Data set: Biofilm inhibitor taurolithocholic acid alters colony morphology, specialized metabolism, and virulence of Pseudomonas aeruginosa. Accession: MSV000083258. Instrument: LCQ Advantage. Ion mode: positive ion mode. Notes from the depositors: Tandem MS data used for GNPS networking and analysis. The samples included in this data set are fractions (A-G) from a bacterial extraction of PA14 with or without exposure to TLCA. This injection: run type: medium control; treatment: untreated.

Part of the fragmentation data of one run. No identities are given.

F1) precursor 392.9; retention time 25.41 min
# dominant (over 60%)
279.7 / 148.8
# major (25 to 60%)
278.7 / 261.4 / 260.5 / 166.7 / 149.9
# minor (5 to 25%)
280.7 / 262.3 / 167.6 / 163.9 / 150.7 / 113.5 / 112.6
# trace (up to 5%)
259.7 / 258.1 / 246.7 / 181.5 / 180.7 / 168.6 / 162.8

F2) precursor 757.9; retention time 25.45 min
# dominant (over 60%)
502.7 / 298.4
# major (25 to 60%)
428.8 / 358.4 / 312.4
# minor (5 to 25%)
534.3 / 501.9 / 444.8 / 414.6 / 372.6 / 356.4 / 354.8 / 344.5 / 342.2 / 328.1 / 313.3 / 297.5 / 282.7 / 280.8 / 266.6
# trace (up to 5%)
533.2 / 518.6 / 460.6 / 446.8 / 445.9 / 386.3 / 284.8 / 238.3

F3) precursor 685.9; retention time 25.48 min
# dominant (over 60%)
430.7 / 429.8 / 428.8
# minor (5 to 25%)
685.7 / 667.5 / 461.5 / 445.4 / 360.4 / 359.5 / 358.5 / 355.9 / 354.8 / 298.5
# trace (up to 5%)
462.3 / 448.4 / 446.6 / 389.7 / 386.3 / 374.6 / 372.7 / 372.0 / 356.9 / 269.0 / 267.8

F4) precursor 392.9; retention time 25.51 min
# dominant (over 60%)
279.7 / 148.8
# major (25 to 60%)
278.6 / 261.5 / 260.6 / 166.6 / 149.9
# minor (5 to 25%)
259.2 / 168.8 / 167.7 / 162.9 / 151.1 / 113.5
# trace (up to 5%)
393.0 / 390.9 / 360.2 / 348.2 / 280.8 / 277.3 / 262.5 / 257.3 / 181.8 / 180.6 / 165.9 / 163.8 / 131.5 / 127.7 / 112.5

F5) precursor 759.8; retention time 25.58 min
# dominant (over 60%)
503.7 / 298.5
# major (25 to 60%)
504.7 / 502.6 / 429.7 / 428.7 / 312.5 / 299.5
# minor (5 to 25%)
760.0 / 758.2 / 741.5 / 461.5 / 460.3 / 430.8 / 389.4 / 372.8 / 360.5 / 359.5 / 358.4 / 314.6 / 313.4 / 311.7 / 300.4 / 296.8 / 283.0 / 282.2 / 269.8 / 268.7

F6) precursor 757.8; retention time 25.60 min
# dominant (over 60%)
502.7 / 298.4
# major (25 to 60%)
428.7 / 312.5 / 296.7
# minor (5 to 25%)
757.9 / 607.7 / 460.3 / 445.7 / 414.8 / 386.5 / 372.4 / 358.2 / 356.1 / 342.4 / 282.6 / 280.7
# trace (up to 5%)
534.3 / 518.8 / 378.5 / 354.6 / 344.4 / 343.6 / 328.2 / 297.6 / 294.4 / 284.5 / 266.5

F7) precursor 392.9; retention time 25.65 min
# dominant (over 60%)
279.7 / 148.9
# major (25 to 60%)
278.7 / 261.4 / 260.4 / 166.6 / 149.9
# minor (5 to 25%)
280.7 / 259.0 / 167.7 / 162.9 / 150.8
# trace (up to 5%)
390.6 / 262.3 / 257.9 / 256.0 / 198.6 / 181.9 / 180.6 / 168.6 / 163.9 / 162.3 / 113.8 / 112.6

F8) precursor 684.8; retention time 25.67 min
# dominant (over 60%)
428.8
# major (25 to 60%)
429.8
# minor (5 to 25%)
461.5 / 460.7 / 372.5 / 359.5 / 358.4 / 354.7 / 298.5
# trace (up to 5%)
683.0 / 667.6 / 666.7 / 665.4 / 572.8 / 488.4 / 446.4 / 444.5 / 387.0 / 386.4 / 370.8 / 355.8 / 284.7 / 224.5

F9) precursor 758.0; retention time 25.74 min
# dominant (over 60%)
502.7 / 298.4
# major (25 to 60%)
428.7
# minor (5 to 25%)
757.9 / 534.4 / 446.3 / 414.8 / 372.3 / 358.6 / 357.9 / 354.7 / 342.6 / 312.4 / 282.2 / 280.9 / 266.8
# trace (up to 5%)
740.6 / 460.1 / 459.0 / 390.3 / 387.3 / 344.4 / 330.0 / 325.0 / 310.9 / 296.9 / 294.8 / 248.8

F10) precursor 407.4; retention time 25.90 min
# dominant (over 60%)
407.1
# major (25 to 60%)
276.5
# minor (5 to 25%)
390.8 / 368.5 / 346.9 / 333.1 / 304.0 / 294.2 / 292.8 / 278.7 / 278.0 / 262.3 / 164.9 / 149.7

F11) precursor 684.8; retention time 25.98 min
# dominant (over 60%)
428.8
# major (25 to 60%)
429.8
# minor (5 to 25%)
460.5 / 428.2 / 359.4 / 358.5 / 354.8
# trace (up to 5%)
684.9 / 666.5 / 649.8 / 461.5 / 459.7 / 444.8 / 390.1 / 386.3 / 383.4 / 372.5 / 370.8 / 326.1 / 267.1 / 238.3 / 208.8

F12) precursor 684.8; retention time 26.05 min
# dominant (over 60%)
428.7
# major (25 to 60%)
429.7
# minor (5 to 25%)
666.4 / 460.5 / 372.1 / 358.5 / 354.8 / 298.6
# trace (up to 5%)
684.9 / 683.0 / 650.6 / 520.3 / 461.5 / 459.2 / 447.2 / 445.5 / 444.6 / 386.8 / 385.7 / 373.6 / 355.8 / 295.9 / 238.1

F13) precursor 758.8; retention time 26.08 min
# dominant (over 60%)
502.7 / 298.5
# major (25 to 60%)
428.7 / 312.5
# minor (5 to 25%)
740.6 / 503.7 / 444.6 / 429.8 / 372.6 / 358.4 / 354.7 / 299.5 / 297.7 / 296.7 / 280.8 / 266.8
# trace (up to 5%)
759.1 / 756.8 / 728.7 / 724.0 / 534.4 / 518.9 / 340.8 / 330.1 / 313.7 / 282.7 / 281.8 / 238.4

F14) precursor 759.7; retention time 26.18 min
# dominant (over 60%)
503.8 / 298.5
# major (25 to 60%)
502.7 / 429.8 / 312.6 / 299.5
# minor (5 to 25%)
759.9 / 758.2 / 741.8 / 741.1 / 535.7 / 534.5 / 504.7 / 461.4 / 430.8 / 428.8 / 360.4 / 359.4 / 358.5 / 354.8 / 300.6 / 297.6 / 296.6 / 284.6 / 282.1 / 280.9 / 268.8 / 266.6

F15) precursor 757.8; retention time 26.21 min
# dominant (over 60%)
502.8 / 298.4
# major (25 to 60%)
428.8 / 312.4
# minor (5 to 25%)
740.7 / 534.1 / 502.1 / 460.5 / 414.9 / 386.3 / 358.4 / 296.8 / 282.4 / 280.7 / 266.8 / 238.8
# trace (up to 5%)
660.5 / 485.0 / 445.0 / 372.4 / 370.9 / 356.5 / 330.1 / 323.8 / 313.9 / 297.4 / 268.9 / 265.0

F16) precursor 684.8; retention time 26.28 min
# dominant (over 60%)
428.8
# minor (5 to 25%)
460.4 / 444.7 / 429.8 / 428.1 / 386.2 / 358.4 / 354.9
# trace (up to 5%)
684.8 / 683.1 / 666.7 / 461.2 / 446.5 / 404.5 / 372.4 / 359.4 / 355.7 / 340.8 / 285.9 / 284.8 / 280.9 / 220.8

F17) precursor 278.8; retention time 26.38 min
# dominant (over 60%)
204.4 / 166.6
# major (25 to 60%)
148.8
# minor (5 to 25%)
278.9 / 260.6
# trace (up to 5%)
261.8 / 261.2 / 242.4 / 229.0 / 219.2 / 162.9 / 115.6

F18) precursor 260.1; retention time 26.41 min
# dominant (over 60%)
242.6 / 224.7
# major (25 to 60%)
260.1
# minor (5 to 25%)
245.4 / 241.7 / 232.9 / 228.0 / 224.0 / 222.5 / 213.4 / 200.2 / 196.9 / 196.1 / 184.6 / 182.9 / 140.7 / 108.9
# trace (up to 5%)
232.0 / 198.8 / 168.7 / 163.1 / 146.3 / 135.9 / 130.3

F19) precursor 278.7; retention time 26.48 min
# dominant (over 60%)
204.4
# major (25 to 60%)
166.5 / 148.8
# minor (5 to 25%)
278.8 / 260.5 / 201.1 / 104.6
# trace (up to 5%)
250.8 / 242.6 / 222.5 / 217.5 / 210.0 / 203.0 / 186.5 / 180.6 / 179.0 / 162.7 / 154.2 / 86.8

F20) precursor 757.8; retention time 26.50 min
# dominant (over 60%)
298.4
# major (25 to 60%)
502.7 / 428.8 / 358.3
# minor (5 to 25%)
758.1 / 518.7 / 414.6 / 354.8 / 312.5 / 282.6 / 280.8 / 268.8 / 266.7
# trace (up to 5%)
695.2 / 533.7 / 458.4 / 446.5 / 445.7 / 398.8 / 385.3 / 372.5 / 356.6 / 344.2 / 340.8 / 303.5 / 296.8 / 284.7 / 239.7

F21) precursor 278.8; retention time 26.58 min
# dominant (over 60%)
204.5
# major (25 to 60%)
148.7
# minor (5 to 25%)
178.7 / 166.7
# trace (up to 5%)
278.9 / 260.8 / 259.9 / 242.8 / 232.7 / 222.8 / 203.7 / 180.6 / 177.8 / 162.9 / 134.7 / 132.5 / 108.8

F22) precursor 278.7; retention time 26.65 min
# dominant (over 60%)
204.6
# major (25 to 60%)
204.0 / 166.7 / 148.8
# minor (5 to 25%)
278.9 / 260.9 / 242.7 / 151.6
# trace (up to 5%)
228.7 / 220.8 / 180.6 / 168.7 / 163.1 / 122.9

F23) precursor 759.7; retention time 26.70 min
# dominant (over 60%)
503.7 / 298.6
# major (25 to 60%)
502.7 / 429.7 / 428.8 / 312.5 / 299.6
# minor (5 to 25%)
741.6 / 504.7 / 447.6 / 430.6 / 373.5 / 372.5 / 359.3 / 358.4 / 355.5 / 313.6 / 300.5 / 296.9 / 295.8 / 284.4 / 282.0 / 280.8
# trace (up to 5%)
535.6 / 534.6 / 518.7 / 416.7 / 267.7

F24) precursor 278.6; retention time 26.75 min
# dominant (over 60%)
204.5
# major (25 to 60%)
260.7 / 166.6 / 148.7
# minor (5 to 25%)
278.8 / 202.7 / 189.1 / 174.4
# trace (up to 5%)
249.4 / 242.9 / 232.8 / 231.1 / 228.8 / 203.7 / 182.5 / 180.8 / 168.8 / 122.9

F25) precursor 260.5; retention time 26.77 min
# dominant (over 60%)
242.7
# minor (5 to 25%)
245.4 / 243.6 / 240.6 / 238.6 / 232.5 / 218.8 / 213.9 / 182.5 / 178.9 / 114.9 / 99.6
# trace (up to 5%)
231.9 / 225.0 / 206.7 / 200.3 / 196.7 / 184.6 / 168.6 / 150.7 / 136.9 / 135.7 / 97.0

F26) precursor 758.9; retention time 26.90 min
# dominant (over 60%)
502.8
# major (25 to 60%)
428.8 / 298.5
# minor (5 to 25%)
503.9 / 502.1 / 429.8 / 372.1 / 359.5 / 358.3 / 354.8 / 312.5 / 299.5 / 297.9 / 282.3 / 280.7
# trace (up to 5%)
759.2 / 740.7 / 740.1 / 535.4 / 446.1 / 414.8 / 385.6 / 373.4 / 372.7 / 344.5 / 325.2 / 285.8 / 266.9

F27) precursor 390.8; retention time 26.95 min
# dominant (over 60%)
278.6 / 148.8
# major (25 to 60%)
166.7
# minor (5 to 25%)
260.4 / 180.7 / 162.9 / 112.4
# trace (up to 5%)
277.7 / 259.4 / 180.0 / 165.3 / 120.6

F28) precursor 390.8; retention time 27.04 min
# dominant (over 60%)
278.6 / 148.9
# major (25 to 60%)
166.6
# minor (5 to 25%)
260.5 / 259.7 / 180.6
# trace (up to 5%)
258.9 / 257.0 / 162.8 / 112.5

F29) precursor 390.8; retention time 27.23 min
# dominant (over 60%)
278.6 / 148.9
# major (25 to 60%)
166.6
# minor (5 to 25%)
260.3 / 180.6 / 163.0
# trace (up to 5%)
277.6 / 258.3 / 112.4

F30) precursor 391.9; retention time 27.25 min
# dominant (over 60%)
278.6 / 148.9
# major (25 to 60%)
260.4 / 166.6
# minor (5 to 25%)
259.8 / 112.6
# trace (up to 5%)
279.6 / 277.6 / 261.5 / 259.0 / 257.8 / 180.6 / 162.8 / 149.7

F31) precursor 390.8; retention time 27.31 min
# dominant (over 60%)
278.6 / 148.9
# major (25 to 60%)
260.3 / 166.6
# minor (5 to 25%)
180.5
# trace (up to 5%)
277.6 / 258.9 / 165.8 / 162.9 / 112.6 / 111.8

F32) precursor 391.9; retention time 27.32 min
# dominant (over 60%)
278.6 / 148.8
# major (25 to 60%)
260.3 / 166.7
# minor (5 to 25%)
259.1
# trace (up to 5%)
279.6 / 278.0 / 277.3 / 261.3 / 256.8 / 180.6 / 165.9 / 162.9 / 149.8 / 112.6

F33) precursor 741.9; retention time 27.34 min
# dominant (over 60%)
678.1 / 664.9 / 584.0 / 284.6
# major (25 to 60%)
740.3
# minor (5 to 25%)
608.3 / 582.3

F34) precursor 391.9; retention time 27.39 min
# dominant (over 60%)
278.6 / 148.9
# major (25 to 60%)
260.3 / 166.7
# minor (5 to 25%)
162.8 / 112.5
# trace (up to 5%)
279.7 / 277.1 / 261.2 / 259.3 / 258.6 / 257.8 / 180.5 / 167.7 / 166.0

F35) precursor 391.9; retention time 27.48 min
# dominant (over 60%)
278.7 / 260.3 / 148.9
# major (25 to 60%)
166.6
# minor (5 to 25%)
259.1 / 112.6
# trace (up to 5%)
390.0 / 279.7 / 277.7 / 258.1 / 180.5 / 162.9 / 149.9

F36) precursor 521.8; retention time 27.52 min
# dominant (over 60%)
409.7
# major (25 to 60%)
390.8 / 365.5
# minor (5 to 25%)
521.7 / 520.1 / 504.0 / 327.1 / 300.5 / 184.4
# trace (up to 5%)
516.3 / 504.9 / 449.7 / 408.6 / 395.7

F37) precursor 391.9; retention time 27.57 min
# dominant (over 60%)
278.6
# major (25 to 60%)
260.4 / 166.7 / 148.8
# minor (5 to 25%)
259.6 / 112.6
# trace (up to 5%)
277.6 / 258.9 / 180.7 / 165.8 / 162.9 / 149.5

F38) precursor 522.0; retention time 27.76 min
# dominant (over 60%)
409.7
# major (25 to 60%)
522.1 / 390.6
# minor (5 to 25%)
490.8 / 467.1 / 432.3 / 395.6 / 381.8 / 365.1 / 329.4 / 297.7 / 278.0 / 152.8
# trace (up to 5%)
504.1 / 408.8 / 391.2 / 365.7 / 331.5 / 301.4 / 300.3 / 296.0

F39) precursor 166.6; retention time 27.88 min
# dominant (over 60%)
166.8
# major (25 to 60%)
148.8 / 119.8
# minor (5 to 25%)
139.0 / 134.8 / 120.9 / 107.9 / 106.7 / 80.6 / 74.7
# trace (up to 5%)
163.0 / 124.9 / 121.8

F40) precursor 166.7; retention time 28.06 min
# dominant (over 60%)
166.8
# minor (5 to 25%)
148.7 / 139.3 / 120.8 / 119.8
# trace (up to 5%)
162.7 / 124.5 / 106.8 / 104.1 / 84.8

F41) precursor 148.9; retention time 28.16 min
# dominant (over 60%)
148.7
# minor (5 to 25%)
120.1
# trace (up to 5%)
134.4 / 132.2 / 130.7 / 118.8 / 116.6 / 108.9 / 107.8 / 106.8 / 104.8 / 102.6 / 100.8 / 72.7

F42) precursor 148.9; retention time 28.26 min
# dominant (over 60%)
148.8
# trace (up to 5%)
130.2 / 120.9 / 118.1 / 116.9 / 112.6 / 104.8

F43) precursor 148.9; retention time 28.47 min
# dominant (over 60%)
148.9
# trace (up to 5%)
130.8 / 129.4 / 122.2 / 121.5 / 105.6 / 104.7 / 71.4

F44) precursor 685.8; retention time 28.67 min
# dominant (over 60%)
429.8 / 428.7
# major (25 to 60%)
430.7
# minor (5 to 25%)
685.8 / 462.5 / 445.8 / 373.4 / 372.5 / 360.3 / 359.4 / 358.4 / 356.8 / 355.8 / 354.8
# trace (up to 5%)
667.6 / 666.8 / 461.2 / 460.5 / 459.9 / 386.1 / 327.0 / 300.1 / 282.8 / 281.7 / 280.8

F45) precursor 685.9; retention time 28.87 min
# dominant (over 60%)
430.8 / 429.8
# major (25 to 60%)
428.8
# minor (5 to 25%)
685.7 / 428.2 / 374.5 / 360.5 / 359.6 / 358.5 / 356.8 / 355.7 / 354.8
# trace (up to 5%)
668.7 / 462.5 / 460.6 / 446.7 / 444.6 / 389.7 / 373.4 / 372.3 / 370.6 / 342.0 / 327.0 / 299.2 / 294.7 / 285.5 / 268.9 / 267.0

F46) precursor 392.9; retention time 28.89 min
# dominant (over 60%)
279.7 / 278.7 / 148.9
# major (25 to 60%)
261.4 / 260.6 / 167.7 / 149.9
# minor (5 to 25%)
280.7 / 262.5 / 260.0 / 168.6 / 166.7 / 150.9 / 112.4
# trace (up to 5%)
391.2 / 374.4 / 277.7 / 258.8 / 257.7 / 255.8 / 218.3 / 180.5 / 165.5 / 163.9 / 162.9 / 134.2 / 113.6 / 110.6

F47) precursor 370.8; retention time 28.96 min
# dominant (over 60%)
354.6
# minor (5 to 25%)
370.9 / 284.7 / 258.8 / 240.0 / 142.8
# trace (up to 5%)
352.7 / 342.7 / 286.8 / 252.8 / 240.8 / 197.9 / 146.7 / 128.7

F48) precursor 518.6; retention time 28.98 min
# dominant (over 60%)
298.6
# major (25 to 60%)
502.5 / 414.7 / 312.4
# minor (5 to 25%)
390.5 / 358.6 / 298.0
# trace (up to 5%)
373.2

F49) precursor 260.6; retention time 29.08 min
# dominant (over 60%)
260.9
# major (25 to 60%)
242.6
# minor (5 to 25%)
243.7 / 241.9 / 232.8 / 200.6 / 196.7 / 182.8 / 135.7 / 98.7
# trace (up to 5%)
241.0 / 224.3 / 199.7 / 184.8 / 169.7 / 157.0 / 146.9 / 143.7 / 101.7

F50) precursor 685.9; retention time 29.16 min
# dominant (over 60%)
429.8 / 428.7
# major (25 to 60%)
430.8
# minor (5 to 25%)
685.8 / 360.5 / 359.6 / 358.2 / 356.6 / 355.8 / 354.8
# trace (up to 5%)
667.9 / 462.8 / 447.2 / 446.6 / 387.8 / 342.5 / 340.9 / 325.2 / 300.3 / 295.1 / 285.9 / 270.0 / 268.7 / 225.8 / 224.8

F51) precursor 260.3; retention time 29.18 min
# dominant (over 60%)
242.4
# minor (5 to 25%)
246.0 / 232.6 / 224.7 / 221.9 / 214.5 / 213.5 / 200.9 / 196.8 / 188.6 / 186.7 / 176.4 / 167.7 / 155.7 / 146.4 / 134.7
# trace (up to 5%)
222.8 / 184.8 / 183.7 / 182.4 / 180.9 / 140.8 / 135.6
